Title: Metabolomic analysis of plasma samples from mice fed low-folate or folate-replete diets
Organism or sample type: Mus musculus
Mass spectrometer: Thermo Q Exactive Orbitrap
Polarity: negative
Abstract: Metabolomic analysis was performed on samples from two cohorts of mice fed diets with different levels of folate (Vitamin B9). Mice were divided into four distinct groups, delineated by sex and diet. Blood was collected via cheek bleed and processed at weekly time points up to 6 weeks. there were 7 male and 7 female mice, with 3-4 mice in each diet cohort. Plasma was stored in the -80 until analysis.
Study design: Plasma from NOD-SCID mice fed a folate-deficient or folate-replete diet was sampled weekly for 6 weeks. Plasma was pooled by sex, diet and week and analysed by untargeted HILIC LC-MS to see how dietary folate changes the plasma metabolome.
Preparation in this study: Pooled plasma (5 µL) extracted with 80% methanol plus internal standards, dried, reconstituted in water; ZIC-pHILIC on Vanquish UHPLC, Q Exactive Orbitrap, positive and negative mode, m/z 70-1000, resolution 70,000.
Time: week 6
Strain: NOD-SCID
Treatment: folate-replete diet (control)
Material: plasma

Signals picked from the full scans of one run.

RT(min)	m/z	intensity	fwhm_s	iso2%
12.39	434.814	2.5e5	11	-
12.39	276.877	1.4e5	9	-
12.39	96.986	9.1e4	8	-
12.39	434.827	7.8e4	13	-
12.39	238.880	7.4e4	13	-
12.39	332.838	5.5e4	6	-
12.39	414.820	5.4e4	8	-
12.39	239.060	4.8e4	16	-
12.41	125.900	2.4e5	5	-
12.41	554.765	9.0e4	7	-
12.41	414.838	4.4e4	14	-
12.41	156.940	3.3e4	8	-
12.43	196.867	1.3e5	196	-
12.43	472.783	8.0e4	14	-
12.43	412.843	5.6e4	12	-
12.43	570.742	4.2e4	9	-
12.45	288.988	3.4e5	9	-
12.45	391.033	2.2e5	7	-
12.45	296.974	1.3e5	8	-
12.45	576.760	8.7e4	14	-
12.47	238.892	1.2e5	14	-
12.47	312.933	1.0e5	7	-
12.47	408.924	9.5e4	7	-
12.47	216.898	6.9e4	19	-
12.47	206.946	6.8e4	12	-
12.47	152.918	5.7e4	20	-
12.47	374.900	5.4e4	15	-
12.47	390.037	5.3e4	5	-
12.47	217.948	3.3e4	9	-
12.49	310.957	7.4e4	11	-
12.49	214.987	7.2e4	12	-
12.49	232.998	4.3e4	12	-
12.49	216.020	3.6e4	15	-
12.49	430.906	3.4e4	11	-
12.51	310.970	3.6e5	9	-
12.51	231.000	3.0e5	12	-
12.51	450.949	2.4e5	9	-
12.51	126.989	1.5e5	13	-
12.51	217.017	1.3e5	12	-
12.51	158.935	1.0e5	24	-
12.51	430.919	8.7e4	7	-
12.51	154.999	8.0e4	15	-
12.51	260.874	6.7e4	20	-
12.51	449.953	5.8e4	8	-
12.51	432.938	5.0e4	8	-
12.52	147.030	3.5e5	14	-
12.52	405.030	8.7e4	7	-
12.52	332.939	8.3e4	9	-
12.52	405.017	6.2e4	8	-
12.52	130.999	5.8e4	8	-
12.52	169.000	5.0e4	13	-
12.52	250.958	3.7e4	14	-
12.52	246.978	3.6e4	11	-
12.52	186.116	3.4e4	20	-
12.52	130.051	3.3e4	18	-
12.52	354.922	3.3e4	8	-
12.54	191.032	1.8e5	12	-
12.54	213.002	1.8e5	12	-
12.54	332.951	1.3e5	8	-
12.54	234.984	1.0e5	13	-
12.54	191.006	9.4e4	12	-
12.54	252.982	7.1e4	24	-
12.54	213.990	5.3e4	13	-
12.54	310.979	5.3e4	14	-
12.54	250.987	5.2e4	9	-
12.54	336.869	5.0e4	16	-
12.54	92.022	4.2e4	31	-
12.54	199.098	3.6e4	27	-
12.54	201.077	3.4e4	52	-
12.56	189.125	1.6e5	16	-
12.56	191.091	1.4e5	13	-
12.56	354.933	5.5e4	8	-
12.56	286.004	3.9e4	20	-
12.58	190.953	7.5e4	8	-
12.58	332.961	5.5e4	9	-
12.58	122.073	4.0e4	16	-
12.58	215.093	3.6e4	19	-
12.58	71.014	3.4e4	5	-
12.60	157.015	1.9e5	8	-
12.60	205.036	1.4e5	11	-
12.62	216.919	1.0e5	20	-
12.62	224.907	4.6e4	21	-
12.64	238.901	6.4e4	21	-
12.64	134.048	3.8e4	59	-
12.64	115.004	3.8e4	25	-
12.64	211.098	3.5e4	48	-
12.66	285.155	6.0e4	14	-
12.66	251.042	5.1e4	17	-
12.66	251.033	4.9e4	14	-
12.66	348.904	3.6e4	14	-
12.66	125.025	3.3e4	31	-
12.68	216.982	2.2e5	13	-
12.68	270.926	6.2e4	15	-
12.68	273.014	5.0e4	12	-
12.68	152.918	3.3e4	15	-
12.70	236.912	5.8e4	25	-
12.72	197.958	4.5e4	48	-
12.74	335.903	4.7e4	49	-
12.76	143.108	3.3e5	28	-
12.76	78.959	1.4e5	27	-
12.76	305.049	9.1e4	19	-
12.76	252.925	6.4e4	36	-
12.78	234.914	1.0e5	37	-
12.78	208.935	8.0e4	29	-
12.78	210.932	3.9e4	24	-
12.80	125.900	2.1e5	40	-
12.80	118.952	4.4e4	56	-
12.80	140.072	4.1e4	60	-
12.82	96.978	1.4e5	248	-
12.82	170.997	1.3e5	34	-
12.82	396.866	4.0e4	37	-
12.82	306.077	4.0e4	66	-
12.84	196.929	6.8e4	50	-
12.84	338.888	3.3e4	46	-
12.86	258.921	2.0e5	66	-
12.86	117.020	8.9e4	79	-
12.86	238.128	5.1e4	315	-
12.90	174.947	1.9e5	48	-
12.90	336.899	1.4e5	52	-
12.90	406.903	8.2e4	49	-
12.90	158.944	5.6e4	49	-
12.90	239.017	5.2e4	53	-
12.92	292.892	1.6e5	34	-
12.92	87.009	1.2e5	29	-
12.92	159.114	6.3e4	13	-
12.92	194.906	5.2e4	35	-
12.92	216.929	3.8e4	43	-
12.92	116.929	3.7e4	46	-
12.92	370.870	3.3e4	32	-
12.96	293.176	3.2e5	507	-
12.96	139.007	1.1e5	37	-
12.96	221.155	4.5e4	84	-
12.96	260.911	3.4e4	48	-
12.98	232.925	3.6e5	36	-
12.98	173.958	1.8e5	37	-
12.98	310.903	9.5e4	31	-
12.98	155.947	8.4e4	37	-
12.98	233.925	5.8e4	34	-
12.98	293.892	4.3e4	29	-
12.98	337.899	3.9e4	37	-
12.98	140.966	3.7e4	49	-
13.00	174.955	1.2e5	40	-
13.00	156.944	8.7e4	47	-
13.00	154.063	6.5e4	42	-
13.00	308.058	5.5e4	61	-
13.00	234.922	3.4e4	34	-
13.02	154.966	3.7e4	12	-
13.04	358.881	6.3e4	39	-
13.04	244.906	3.9e4	36	-
13.06	224.916	6.2e4	46	-
13.06	156.955	4.6e4	40	-
13.06	134.961	3.7e4	43	-
13.08	222.916	4.2e4	45	-
13.08	312.012	3.3e4	35	-
13.12	204.914	6.5e4	48	-
13.14	294.180	6.8e4	306	-
13.16	228.932	9.8e4	37	-
13.16	246.930	3.5e4	34	-
13.16	176.942	3.5e4	48	-
13.18	143.108	3.0e5	7	-
13.18	162.961	1.5e5	48	-
13.18	188.940	7.8e4	46	-
13.18	206.950	4.9e4	42	-
13.20	194.940	9.9e4	48	-
13.20	257.925	5.5e4	58	-
13.20	314.888	4.9e4	60	-
13.20	236.922	3.6e4	43	-
13.24	134.973	7.4e4	47	-
13.24	180.959	6.6e4	43	-
13.24	320.896	6.1e4	46	-
13.28	234.933	3.5e4	30	-
13.30	143.108	2.8e5	8	-
13.32	125.901	3.5e4	10	-
13.42	143.108	3.1e5	7	-
13.42	389.038	1.2e5	11	-
13.42	192.514	3.3e4	11	-
13.44	386.034	3.1e5	13	11
13.44	408.016	5.5e4	11	-
13.46	240.871	4.2e4	29	-
13.46	162.894	3.5e4	25	-
13.48	313.187	2.4e5	30	-
13.52	265.058	1.4e5	25	-
13.52	287.040	4.5e4	28	-
13.55	143.108	3.1e5	5	-
13.55	291.056	7.5e4	31	-
13.55	251.063	4.0e4	27	-
13.55	334.143	3.3e4	24	-
13.57	203.089	1.1e5	28	-
13.57	219.067	4.8e4	25	-
13.59	185.091	2.0e5	25	-
13.59	331.185	5.0e4	18	-
13.59	269.073	4.0e4	27	-
13.59	95.025	3.6e4	203	-
13.61	353.179	4.0e4	17	-
13.61	144.046	3.8e4	173	-
13.61	229.081	3.6e4	28	-
13.63	96.009	7.0e4	77	-
13.63	181.060	4.6e4	22	-
13.63	243.082	3.8e4	29	-
13.67	153.113	2.2e5	24	-
